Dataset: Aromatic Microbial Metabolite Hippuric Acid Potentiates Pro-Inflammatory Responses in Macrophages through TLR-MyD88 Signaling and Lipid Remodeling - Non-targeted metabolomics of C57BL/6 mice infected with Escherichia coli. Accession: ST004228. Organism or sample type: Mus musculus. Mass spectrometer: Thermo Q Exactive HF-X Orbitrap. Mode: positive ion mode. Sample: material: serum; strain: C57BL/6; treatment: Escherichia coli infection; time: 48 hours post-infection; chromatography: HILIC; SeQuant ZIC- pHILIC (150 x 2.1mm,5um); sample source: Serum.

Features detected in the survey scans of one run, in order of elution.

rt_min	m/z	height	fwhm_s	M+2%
3.73	162.0765	5.0e6	13	-
3.73	120.0658	1.1e6	13	-
3.73	128.0709	3.2e5	38	-
3.73	149.0812	2.7e5	35	-
3.74	212.1026	1.5e6	8	-
3.74	131.0706	7.5e5	19	-
3.74	242.1140	2.9e5	12	-
3.74	289.1398	2.7e5	25	-
3.76	264.1253	6.1e5	11	-
3.76	208.0643	3.6e5	16	-
3.78	113.0600	7.6e5	33	-
3.78	181.0612	6.2e5	12	-
3.80	87.0556	6.2e5	20	-
3.80	174.0766	4.8e5	19	-
3.80	156.0659	3.9e5	12	-
3.80	111.0556	3.6e5	127	-
3.82	141.1138	4.8e6	28	-
3.82	90.0553	1.2e6	17	-
3.82	245.0960	9.5e5	12	-
3.82	276.1962	5.2e5	110	-
3.82	72.0446	4.7e5	13	-
3.82	233.1138	2.7e5	11	-
3.84	377.1460	8.8e5	19	-
3.84	152.0380	7.6e5	12	-
3.86	212.0895	4.2e5	19	-
3.88	227.0854	2.7e5	12	-
3.89	152.1285	2.7e6	270	-
3.89	257.1136	9.8e5	19	-
3.89	161.0926	2.9e5	13	-
3.91	251.0780	1.4e6	13	-
3.91	137.0462	1.2e6	15	-
3.91	382.1800	7.4e5	26	-
3.95	141.1138	4.8e6	8	-
3.97	277.0858	5.0e5	19	-
3.99	201.0529	2.8e5	17	-
4.01	215.1396	7.3e5	12	-
4.03	114.0917	6.3e6	31	-
4.03	61.0400	1.9e6	92	-
4.04	268.1045	1.4e6	16	-
4.04	160.1336	6.7e5	18	-
4.04	166.1078	2.9e5	24	-
4.06	168.1235	5.6e6	18	-
4.06	175.1082	1.3e6	15	-
4.10	213.0989	4.9e6	107	4
4.10	214.0914	2.8e6	107	-
4.10	136.0622	5.2e5	18	-
4.10	257.1500	2.8e5	110	-
4.12	254.1238	6.6e5	12	-
4.12	212.0909	6.6e5	13	-
4.12	53.0231	6.5e5	107	-
4.12	53.0235	4.8e5	109	-
4.12	114.0760	3.6e5	4	-
4.12	315.1589	3.2e5	64	-
4.12	180.1024	2.8e5	43	-
4.14	142.0696	9.5e5	6	-
4.14	138.0553	4.5e5	15	-
4.14	265.1399	4.1e5	19	-
4.17	131.0455	1.7e6	17	-
4.17	259.0793	1.4e6	17	-
4.17	186.0766	4.3e5	18	-
4.17	161.0965	3.2e5	34	-
4.19	184.0585	1.5e6	16	-
4.19	141.0186	7.8e5	15	-
4.19	365.2327	3.7e5	13	-
4.19	163.0758	3.6e5	45	-
4.19	159.0292	3.4e5	12	-
4.21	118.0865	4.2e6	13	-
4.21	194.1181	9.0e5	116	-
4.21	88.0396	8.9e5	29	-
4.21	172.1165	6.5e5	120	-
4.21	210.1341	4.7e5	24	-
4.21	196.0808	3.7e5	109	-
4.21	304.2356	2.8e5	11	-
4.23	168.1234	6.3e6	9	-
4.23	141.1138	5.0e6	21	-
4.23	114.0641	2.0e6	11	-
4.23	114.0566	1.3e6	4	-
4.23	258.1704	9.6e5	16	-
4.23	400.2449	3.3e5	101	-
4.23	275.1353	3.3e5	16	-
4.25	114.0730	7.0e5	9	-
4.25	114.0595	6.1e5	4	-
4.25	231.0980	4.5e5	22	-
4.25	431.0979	3.6e5	16	-
4.25	288.2538	3.3e5	19	-
4.25	127.0754	2.7e5	7	-
4.27	262.1097	4.1e5	15	-
4.27	541.2654	3.9e5	24	-
4.27	242.1140	3.4e5	21	-
4.27	332.0915	3.2e5	17	-
4.29	325.1544	1.2e6	17	-
4.29	114.0569	1.2e6	6	-
4.29	114.0757	9.7e5	10	-
4.29	114.0746	8.3e5	11	-
4.29	181.0534	3.3e5	25	-
4.29	473.1926	2.8e5	9	-
4.31	95.0607	4.6e6	18	-
4.31	227.1256	4.1e6	11	-
4.31	115.0635	3.8e6	18	-
4.31	118.0501	3.0e6	6	-
4.31	112.0872	5.4e5	126	-
4.31	114.0611	5.0e5	15	-
4.31	320.1515	3.6e5	20	-
4.31	142.0633	2.9e5	13	-
4.32	136.0873	6.8e5	13	-
4.32	352.1985	3.6e5	16	-
4.32	312.1288	3.1e5	26	-
4.32	153.0550	2.8e5	13	-
4.34	168.1235	5.9e6	20	-
4.34	268.1569	3.4e5	27	-
4.34	136.0486	3.0e5	16	-
4.34	307.1075	2.8e5	13	-
4.36	76.0395	1.2e6	28	-
4.36	208.0993	6.0e5	25	-
4.36	100.0444	4.4e5	18	-
4.36	309.1516	3.8e5	15	-
4.36	399.2512	3.5e5	113	-
4.38	141.1138	5.0e6	6	-
4.38	194.0487	4.7e6	4	-
4.38	101.0408	1.7e6	17	-
4.38	114.0693	1.7e6	4	-
4.38	310.1480	8.5e5	13	-
4.38	114.0706	8.4e5	9	-
4.38	114.0766	6.0e5	11	-
4.38	314.0884	4.8e5	16	-
4.38	241.1076	2.9e5	20	-
4.38	236.1135	2.8e5	28	-
4.40	114.0689	2.0e6	8	-
4.40	193.0884	1.7e6	17	-
4.40	199.1697	5.7e5	151	-
4.40	142.0675	5.2e5	18	-
4.40	363.1490	3.6e5	29	-
4.42	118.0502	4.2e6	7	-
4.42	209.1185	2.2e6	17	23
4.42	157.0671	8.2e5	16	-
4.42	192.0919	4.7e5	15	-
4.42	175.0777	4.1e5	16	-
4.44	137.0813	5.9e6	6	-
4.44	118.0866	3.8e6	27	-
4.44	345.0875	7.1e5	26	-
4.44	297.1120	3.3e5	28	-
4.44	195.0520	2.8e5	25	-
4.46	354.1743	5.2e5	16	-
4.46	276.1811	4.9e5	24	-
4.46	244.0504	4.1e5	17	-
4.47	118.0502	4.1e6	12	4
4.47	127.0565	5.5e5	18	-
4.47	215.0702	4.1e5	18	-
4.49	358.1148	3.1e5	17	-
4.49	250.0515	2.8e5	55	-
4.53	71.0494	6.5e5	14	-
4.53	160.0973	4.6e5	17	-
4.53	104.0724	3.9e5	9	-
4.55	254.1411	6.5e6	15	-
4.55	237.1146	3.8e6	13	-
4.55	253.1447	1.4e6	15	-
4.55	236.1182	8.5e5	13	-
4.55	191.0820	8.0e5	15	-
4.55	259.0965	6.8e5	16	-
4.55	201.0934	4.1e5	17	-
4.55	478.2936	3.5e5	22	-
4.55	206.1028	3.2e5	22	-
4.57	141.1138	5.2e6	10	-
4.57	154.1078	3.9e6	14	4
4.57	61.0400	3.9e6	6	-
4.57	101.0601	2.8e6	14	-
4.57	119.0707	2.7e6	12	-
4.57	122.0815	2.4e6	109	-
4.57	83.0494	1.7e6	14	-
4.57	158.1180	1.3e6	25	-
4.57	258.0816	7.7e5	14	-
4.57	340.1779	6.6e5	16	-
4.57	219.1041	5.4e5	12	-
4.57	217.0573	4.4e5	18	-
4.57	232.1297	4.1e5	35	-
4.57	280.1444	3.6e5	12	-
4.59	281.1408	1.5e6	12	-
4.59	400.3428	2.9e5	11	-
4.61	271.0929	1.0e6	18	-
4.61	298.1673	5.1e5	11	-
4.62	239.1065	2.8e6	19	-
4.62	161.0925	2.5e6	16	-
4.62	252.1256	4.3e5	12	-
4.62	115.0756	2.9e5	23	-
4.64	114.0916	6.1e6	22	-
4.64	114.0555	2.4e6	16	-
4.64	413.1244	6.1e5	14	-
4.64	384.2041	3.3e5	14	-
4.64	361.1398	3.2e5	21	-
4.66	173.0674	1.6e6	17	-
4.68	218.1393	6.6e6	14	-
4.68	217.1076	2.5e6	121	-
4.68	196.0834	5.8e5	15	-
4.68	197.1137	4.0e5	7	-
4.68	111.0669	3.4e5	109	-
4.70	84.0447	6.4e5	12	-
4.70	342.2029	4.2e5	22	-
4.72	141.1138	5.3e6	18	-
4.72	190.0827	1.3e6	16	-
4.74	102.0665	6.2e6	6	-
